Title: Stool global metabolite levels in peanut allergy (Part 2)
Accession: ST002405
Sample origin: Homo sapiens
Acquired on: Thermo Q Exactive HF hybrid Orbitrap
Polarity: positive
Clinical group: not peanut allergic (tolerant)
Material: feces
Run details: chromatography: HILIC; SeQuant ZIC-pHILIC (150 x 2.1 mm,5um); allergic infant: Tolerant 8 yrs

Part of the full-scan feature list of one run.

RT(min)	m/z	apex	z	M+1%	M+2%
10.88	308.1324	1.9e5	-	-	-
10.88	220.1189	1.8e5	-	-	-
10.88	240.0967	1.6e5	-	-	-
10.88	208.0825	1.6e5	-	-	-
10.88	277.1041	1.5e5	-	-	-
10.88	148.0609	1.5e5	-	-	-
10.88	164.0296	1.4e5	-	-	-
10.88	255.0959	1.3e5	-	-	-
10.88	152.1285	1.3e5	-	-	-
10.88	89.1080	1.3e5	-	-	-
10.90	238.0698	2.0e5	-	-	-
10.90	358.1625	1.8e5	-	-	-
10.90	107.0660	1.6e5	-	-	-
10.90	119.7549	1.5e5	-	-	-
10.90	120.3784	1.4e5	-	-	-
10.90	128.0712	1.4e5	-	-	-
10.90	149.1003	1.4e5	-	-	-
10.90	268.1164	1.3e5	-	-	-
10.93	121.0631	4.8e5	-	-	-
10.93	156.0414	3.8e5	-	-	-
10.93	184.0611	3.7e5	-	-	-
10.93	232.0825	2.8e5	-	-	-
10.93	263.1249	1.9e5	-	-	-
10.93	84.0450	1.9e5	-	-	-
10.93	159.0766	1.7e5	-	-	-
10.93	262.1410	1.6e5	-	-	-
10.93	162.6003	1.3e5	-	-	-
10.95	233.1122	4.0e5	-	-	-
10.95	202.1077	3.4e5	-	-	-
10.95	252.1089	3.4e5	-	-	-
10.95	135.1019	3.2e5	-	-	-
10.95	119.7539	2.7e5	3	31	-
10.95	227.0733	2.1e5	-	-	-
10.95	192.0868	2.0e5	-	-	-
10.95	120.0524	2.0e5	-	-	-
10.95	120.1129	1.9e5	-	-	-
10.95	229.0829	1.9e5	-	-	-
10.95	308.1355	1.8e5	-	-	-
10.95	163.1330	1.7e5	-	-	-
10.95	358.1590	1.5e5	-	-	-
10.95	203.1022	1.4e5	-	-	-
10.95	219.1330	1.4e5	-	-	-
10.95	240.1326	1.4e5	-	-	-
10.95	102.0738	1.3e5	-	-	-
10.97	157.0742	4.9e5	-	-	-
10.97	162.1128	4.8e5	-	-	-
10.97	255.1325	3.6e5	-	-	-
10.97	168.1026	3.2e5	-	-	-
10.97	232.0804	2.4e5	-	-	-
10.97	120.0790	2.3e5	-	-	-
10.97	238.0720	1.7e5	-	-	-
10.97	311.1219	1.4e5	-	-	-
10.97	90.0708	1.3e5	-	-	-
10.97	205.0909	1.3e5	-	-	-
10.97	166.1079	1.3e5	-	-	-
11.00	120.0426	8.7e5	-	-	-
11.00	131.0455	5.3e5	-	-	-
11.00	156.1123	4.8e5	-	-	-
11.00	156.0422	4.0e5	-	-	-
11.00	118.0797	3.4e5	-	-	-
11.00	140.0346	3.3e5	-	-	-
11.00	231.0987	3.3e5	-	-	-
11.00	144.9826	3.1e5	-	-	-
11.00	198.0758	2.0e5	-	-	-
11.00	248.0939	1.9e5	-	-	-
11.00	229.0808	1.8e5	-	-	-
11.00	255.0986	1.5e5	-	-	-
11.00	270.1324	1.4e5	-	-	-
11.03	167.0820	7.8e5	-	-	-
11.03	305.1329	7.1e5	1	13	-
11.03	305.1354	7.1e5	1	14	-
11.03	90.0708	6.2e5	-	-	-
11.03	213.0602	5.8e5	-	-	-
11.03	174.0513	4.8e5	-	-	-
11.03	139.0183	4.7e5	-	-	-
11.03	168.1020	4.6e5	-	-	-
11.03	164.0851	4.0e5	-	-	-
11.03	90.0401	3.6e5	-	-	-
11.03	300.1538	3.0e5	-	-	-
11.03	231.0964	2.9e5	-	-	-
11.03	419.1905	2.7e5	1	34	-
11.03	276.1903	2.3e5	-	-	-
11.03	90.0393	2.2e5	-	-	-
11.03	113.1077	2.1e5	-	-	-
11.03	214.0917	1.6e5	-	-	-
11.03	270.1346	1.5e5	-	-	-
11.03	213.1239	1.3e5	-	-	-
11.05	213.0585	3.9e5	-	-	-
11.05	276.1931	2.5e5	-	-	-
11.05	219.1349	1.9e5	-	-	-
11.05	119.0818	1.8e5	-	-	-
11.05	282.1196	1.7e5	-	-	-
11.05	271.1300	1.7e5	-	-	-
11.05	331.1487	1.7e5	-	-	-
11.05	202.1080	1.6e5	-	-	-
11.05	248.0962	1.6e5	-	-	-
11.05	259.1119	1.5e5	-	-	-
11.05	231.1462	1.3e5	-	-	-
11.07	285.1432	8.9e5	1	16	-
11.07	308.1517	4.4e5	1	23	-
11.07	198.0768	2.8e5	-	-	-
11.07	322.1378	2.6e5	-	-	-
11.07	276.1427	2.2e5	-	-	-
11.07	159.0768	1.3e5	-	-	-
11.09	285.1454	8.3e5	1	15	-
11.09	186.0767	2.7e5	-	-	-
11.09	351.2294	2.2e5	-	-	-
11.09	231.1442	1.5e5	-	-	-
11.12	131.0819	6.9e5	-	-	-
11.12	331.1517	2.2e5	-	-	-
11.12	271.1272	1.6e5	-	-	-
11.12	90.0455	1.5e5	-	-	-
11.12	89.8536	1.5e5	-	-	-
11.12	299.1583	1.3e5	-	-	-
11.12	278.1248	1.3e5	-	-	-
11.14	90.0863	2.7e5	-	-	-
11.14	300.1568	2.4e5	-	-	-
11.14	192.1239	2.1e5	-	-	-
11.14	351.2263	2.0e5	-	-	-
11.14	204.0988	1.5e5	-	-	-
11.14	172.0603	1.4e5	-	-	-
11.14	247.0936	1.4e5	-	-	-
11.14	210.0560	1.3e5	-	-	-
11.16	278.1220	1.5e5	-	-	-
11.18	191.0784	5.3e5	-	-	-
11.18	276.1454	2.3e5	-	-	-
11.18	258.0776	1.4e5	-	-	-
11.21	200.1035	5.5e5	-	-	-
11.21	90.0868	3.1e5	-	-	-
11.21	90.0248	2.9e5	-	-	-
11.21	90.2583	2.6e5	-	-	-
11.21	89.8528	2.4e5	-	-	-
11.21	247.0911	1.3e5	-	-	-
11.23	91.0526	6.7e5	-	-	-
11.23	259.1412	4.7e5	-	-	-
11.23	274.1127	3.8e5	-	-	-
11.23	119.0820	2.9e5	-	-	-
11.23	419.1950	2.0e5	-	-	-
11.23	305.1324	1.7e5	-	-	-
11.23	341.1721	1.6e5	-	-	-
11.23	302.1695	1.6e5	-	-	-
11.25	190.1066	4.3e5	-	-	-
11.25	229.1283	2.9e5	-	-	-
11.25	314.1217	2.5e5	-	-	-
11.25	335.0966	1.6e5	-	-	-
11.25	365.1039	1.4e5	-	-	-
11.25	302.1326	1.3e5	-	-	-
11.27	261.1459	1.9e5	-	-	-
11.30	259.1389	5.2e5	1	14	-
11.30	190.1079	4.9e5	-	-	-
11.30	178.1077	3.5e5	-	-	-
11.30	229.1307	3.2e5	-	-	-
11.30	90.0865	2.3e5	-	-	-
11.30	102.0919	2.0e5	-	-	-
11.30	218.1320	1.8e5	-	-	-
11.32	224.0544	3.1e5	-	-	-
11.32	119.0822	2.4e5	-	-	-
11.32	261.1432	2.1e5	-	-	-
11.32	317.1919	1.3e5	-	-	-
11.32	235.0800	1.3e5	-	-	-
11.34	131.0821	5.3e5	-	-	-
11.34	150.0764	3.9e5	-	-	-
11.34	241.0829	3.6e5	-	-	-
11.34	314.1247	2.2e5	-	-	-
11.34	88.0400	1.5e5	-	-	-
11.34	244.2032	1.4e5	-	-	-
11.36	203.0533	5.9e5	-	-	-
11.36	164.0922	4.5e5	-	-	-
11.36	220.0808	3.1e5	-	-	-
11.36	224.0563	2.9e5	-	-	-
11.36	291.1561	2.8e5	-	-	-
11.36	291.1534	2.8e5	-	-	-
11.36	144.9827	2.2e5	-	-	-
11.36	218.1508	2.1e5	-	-	-
11.36	218.1488	1.9e5	-	-	-
11.36	280.1206	1.7e5	-	-	-
11.36	291.0938	1.6e5	-	-	-
11.36	269.1480	1.6e5	-	-	-
11.36	132.0774	1.6e5	-	-	-
11.36	335.0928	1.6e5	-	-	-
11.36	208.0824	1.5e5	-	-	-
11.36	140.0346	1.3e5	-	-	-
11.38	255.0963	6.7e5	1	15	-
11.38	274.1407	3.9e5	-	-	-
11.38	241.0806	3.9e5	-	-	-
11.38	166.0866	2.5e5	-	-	-
11.38	135.1021	2.3e5	-	-	-
11.38	291.0963	2.1e5	-	-	-
11.38	198.0964	1.8e5	-	-	-
11.38	409.1799	1.7e5	-	-	-
11.38	190.0235	1.7e5	-	-	-
11.38	203.1019	1.7e5	-	-	-
11.38	192.0873	1.6e5	-	-	-
11.38	214.0897	1.5e5	-	-	-
11.38	286.1466	1.4e5	-	-	-
11.38	308.1322	1.3e5	-	-	-
11.41	132.0660	8.2e5	-	-	-
11.41	255.0985	6.4e5	1	16	-
11.41	274.1380	3.1e5	-	-	-
11.41	121.0695	2.5e5	-	-	-
11.41	198.0980	1.7e5	-	-	-
11.41	244.2007	1.7e5	-	-	-
11.41	234.0758	1.4e5	-	-	-
11.41	126.0223	1.3e5	-	-	-
11.44	203.1035	2.2e5	-	-	-
11.44	290.1358	1.8e5	-	-	-
11.44	219.0965	1.4e5	-	-	-
11.47	266.1220	4.2e5	-	-	-
11.47	114.0919	3.8e5	-	-	-
11.47	213.0991	2.4e5	-	-	-
11.47	214.0701	1.7e5	-	-	-
11.49	147.0436	4.7e5	-	-	-
11.49	182.0451	4.5e5	-	-	-
11.49	147.1079	4.5e5	-	-	-
11.49	101.0715	3.1e5	-	-	-
11.49	220.0825	2.9e5	-	-	-
11.49	189.0755	2.5e5	-	-	-
11.49	74.0972	2.1e5	-	-	-
11.49	256.0938	2.0e5	-	-	-
11.49	130.0857	1.8e5	-	-	-
11.49	97.9920	1.8e5	-	-	-
11.49	192.0860	1.5e5	-	-	-
11.49	316.1851	1.4e5	-	-	-
11.49	329.1685	1.3e5	1	25	-
11.49	225.0607	1.3e5	-	-	-
11.49	241.1286	1.3e5	-	-	-
11.51	130.0868	4.9e5	-	-	-
11.51	84.0814	4.7e5	-	-	-
11.51	148.0736	4.2e5	-	-	-
11.51	212.0550	4.0e5	-	-	-
11.51	266.1245	3.3e5	-	-	-
11.51	129.1028	3.1e5	-	-	-
11.51	282.1542	2.8e5	-	-	-
11.51	256.0913	2.6e5	-	-	-
11.51	196.0820	2.6e5	-	-	-
11.51	290.1326	1.7e5	-	-	-
11.51	163.1330	1.7e5	-	-	-
11.51	130.0768	1.4e5	-	-	-
11.54	196.0807	2.3e5	-	-	-
11.54	214.0714	2.2e5	-	-	-
11.54	225.0635	1.6e5	-	-	-
11.54	180.0444	1.3e5	-	-	-
11.54	316.1882	1.3e5	-	-	-
11.56	139.0183	7.5e5	-	-	-
11.56	171.0767	6.5e5	-	-	-
11.56	160.1334	4.5e5	-	-	-
11.56	219.0983	3.0e5	-	-	-
11.56	141.5821	2.9e5	-	-	-
11.56	282.1572	2.2e5	-	-	-
11.56	225.1842	2.1e5	-	-	-
11.56	267.0960	2.1e5	-	-	-
11.56	308.1440	2.0e5	-	-	-
11.56	129.0663	1.8e5	-	-	-
11.56	140.0346	1.4e5	-	-	-
11.58	190.1188	7.8e5	1	12	-
11.58	171.1496	6.0e5	-	-	-
11.58	171.1130	3.1e5	-	-	-
11.58	153.0899	2.8e5	-	-	-
11.58	141.5818	2.5e5	-	-	-
11.58	156.0656	1.5e5	-	-	-
11.58	172.0972	1.5e5	-	-	-
11.58	261.1075	1.3e5	-	-	-
11.61	90.0919	2.4e5	-	-	-
11.61	267.0987	2.3e5	-	-	-
11.61	144.1024	2.1e5	-	-	-
11.61	254.1479	1.9e5	-	-	-
11.61	169.1339	1.7e5	-	-	-
11.61	175.6230	1.5e5	-	-	-
11.61	88.0763	1.5e5	-	-	-
11.61	146.9810	1.4e5	-	-	-
11.63	169.0975	8.0e5	-	-	-
11.63	175.0305	6.2e5	-	-	-
11.63	180.0869	2.4e5	-	-	-
11.63	113.0000	2.1e5	-	-	-
11.63	152.1283	2.0e5	-	-	-
11.63	189.1708	2.0e5	-	-	-
11.63	197.0540	1.7e5	-	-	-
11.63	148.4885	1.7e5	-	-	-
11.63	174.5227	1.5e5	-	-	-
11.63	354.2831	1.4e5	-	-	-
11.63	269.1226	1.4e5	-	-	-
11.63	225.1849	1.4e5	-	-	-
11.63	225.0861	1.3e5	-	-	-
11.66	176.0686	5.6e5	-	-	-
11.66	348.1301	4.4e5	1	15	-
11.66	162.1129	3.4e5	-	-	-
11.66	132.0660	2.8e5	-	-	-
11.66	225.0880	2.2e5	-	-	-
11.66	90.0712	2.2e5	-	-	-
11.66	146.0820	2.1e5	-	-	-
11.66	384.1859	1.8e5	-	-	-
11.66	292.1202	1.7e5	-	-	-
11.66	166.1075	1.7e5	-	-	-
11.66	258.1072	1.5e5	-	-	-
11.69	157.0611	7.9e5	-	-	-
11.69	83.0610	5.6e5	-	-	-
11.69	162.0764	5.3e5	-	-	-
11.69	114.0919	5.2e5	-	-	-
11.69	176.0917	5.1e5	-	-	-
11.69	348.1268	4.9e5	1	13	-
11.69	133.0611	3.7e5	-	-	-
11.69	160.0972	3.7e5	-	-	-
11.69	166.0868	3.6e5	-	-	-
11.69	276.1173	3.4e5	-	-	-
11.69	141.0661	2.7e5	-	-	-
11.69	357.1668	2.4e5	-	-	-
11.69	315.1531	2.2e5	-	-	-
11.69	192.0240	1.7e5	-	-	-
11.69	248.0576	1.6e5	-	-	-
11.69	203.1754	1.4e5	-	-	-
11.71	148.0265	8.8e5	-	-	-
11.71	266.1041	8.6e5	1	15	-
11.71	91.0590	5.8e5	-	-	-
11.71	144.9825	4.6e5	-	-	-
11.71	158.0815	4.1e5	-	-	-
11.71	147.6334	3.5e5	-	-	-
11.71	200.1035	3.4e5	-	-	-
11.71	148.4895	3.1e5	-	-	-
11.71	148.1253	2.9e5	-	-	-
11.71	171.1131	2.8e5	-	-	-
11.71	157.0975	2.8e5	-	-	-
11.71	72.0451	2.6e5	-	-	-
11.71	357.1641	2.6e5	-	-	-
11.71	117.0664	2.1e5	-	-	-
11.71	171.6106	1.8e5	-	-	-
11.71	148.0872	1.8e5	-	-	-
11.71	269.1508	1.8e5	-	-	-
11.71	148.0802	1.7e5	-	-	-
11.71	361.1703	1.6e5	-	-	-
11.71	128.0710	1.4e5	-	-	-
11.71	152.0710	1.4e5	-	-	-
11.71	148.0845	1.3e5	-	-	-
11.74	266.1066	7.0e5	1	18	-
11.74	170.0425	6.4e5	-	-	-
11.74	171.1497	3.8e5	-	-	-
11.74	176.0556	3.6e5	-	-	-
11.74	163.1330	2.6e5	-	-	-
11.74	276.1203	2.6e5	-	-	-
11.74	264.1200	2.4e5	-	-	-
11.74	227.0337	2.1e5	-	-	-
11.74	165.1390	2.1e5	-	-	-
11.74	289.1880	1.9e5	-	-	-
11.74	298.1761	1.8e5	-	-	-
11.74	257.1490	1.8e5	-	-	-
11.74	295.1130	1.7e5	-	-	-
11.74	328.2219	1.6e5	-	-	-
11.77	148.0417	3.9e5	-	-	-
11.77	314.1804	3.3e5	-	-	-
11.77	147.9952	3.1e5	-	-	-
11.77	280.1019	2.9e5	-	-	-
11.77	289.1853	2.5e5	-	-	-
11.77	115.0870	2.1e5	-	-	-
11.77	131.0341	2.0e5	-	-	-
11.77	113.0004	1.9e5	-	-	-
11.77	85.0290	1.6e5	-	-	-
11.77	130.0235	1.5e5	-	-	-
11.77	107.8639	1.3e5	-	-	-
11.79	256.1163	3.9e5	-	-	-
11.79	190.1194	3.6e5	-	-	-
11.79	264.1180	2.7e5	-	-	-
11.79	248.1769	2.7e5	-	-	-
11.79	203.1128	2.6e5	-	-	-
11.79	284.1592	1.6e5	-	-	-
11.79	275.1604	1.5e5	-	-	-
11.79	299.1615	1.5e5	-	-	-
11.82	118.0615	6.1e5	-	-	-
11.82	188.0551	5.2e5	-	-	-
11.82	176.0557	4.4e5	-	-	-
11.82	203.1143	4.0e5	-	-	-
11.82	133.1056	2.0e5	-	-	-
11.82	244.1646	1.9e5	-	-	-
11.82	121.7656	1.6e5	-	-	-
11.84	118.1324	6.7e5	-	-	-
11.84	118.0395	4.0e5	-	-	-
11.84	314.1837	3.1e5	-	-	-
11.84	269.1872	2.9e5	-	-	-
11.84	118.0531	2.6e5	-	-	-
11.84	118.1356	2.0e5	-	-	-
11.87	148.0970	8.3e5	-	-	-
11.87	86.0606	6.4e5	-	-	-
11.87	248.1744	3.9e5	-	-	-
11.87	118.3679	3.6e5	-	-	-
11.89	212.0546	7.5e5	-	-	-
11.89	118.3910	7.3e5	-	-	-
11.89	117.7835	6.6e5	3	34	-
11.89	139.0181	6.2e5	-	-	-
11.89	87.0447	5.6e5	-	-	-
11.89	236.1848	3.2e5	-	-	-
11.89	192.0245	2.3e5	-	-	-
11.91	118.0404	8.9e5	-	-	-
11.91	118.0997	7.9e5	-	-	-
11.91	101.0416	6.6e5	-	-	-
11.91	188.0562	5.7e5	-	-	-
11.91	100.0580	4.9e5	-	-	-
11.91	117.8061	4.9e5	-	-	-
11.91	256.1188	4.1e5	-	-	-
11.91	118.3681	4.0e5	-	-	-
11.91	171.1131	3.2e5	-	-	-
11.91	118.4859	2.9e5	-	-	-
11.91	107.8682	2.0e5	-	-	-
